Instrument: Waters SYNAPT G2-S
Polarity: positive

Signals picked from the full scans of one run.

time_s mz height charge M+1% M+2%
43 137.071 8.7e4 - - -
47 144.102 2.8e6 - - -
47 114.066 1.0e5 - - -
47 138.055 9.3e4 - - -
47 182.058 6.5e4 - - -
47 132.077 5.9e4 - - -
47 143.082 5.7e4 - - -
47 140.070 5.0e4 - - -
47 162.113 4.5e4 - - -
47 118.087 4.1e4 - - -
47 252.972 3.1e4 - - -
47 365.104 2.5e4 - - -
47 212.103 2.3e4 - - -
47 166.084 2.3e4 - - -
47 110.060 1.6e4 - - -
47 141.066 1.4e4 - - -
47 170.093 7.7e3 - - -
47 383.077 7.5e3 - - -
47 160.097 7.4e3 - - -
52 130.087 7.0e4 - - -
52 130.050 1.3e4 - - -
52 112.052 1.1e4 - - -
52 196.868 1.1e4 - - -
52 262.128 1.1e4 - - -
52 158.092 8.5e3 - - -
52 217.154 7.2e3 - - -
55 139.051 5.7e4 - - -
55 215.016 5.2e4 - - -
55 188.103 2.7e4 - - -
55 283.139 2.6e4 - - -
55 290.123 2.4e4 - - -
55 243.144 1.7e4 - - -
55 195.113 1.2e4 - - -
55 112.112 9.9e3 - - -
55 399.067 7.5e3 - - -
60 123.056 5.1e5 - - -
60 271.139 3.6e5 - - -
60 160.133 1.3e5 - - -
60 202.118 3.8e4 1 9 -
60 301.150 2.7e4 - - -
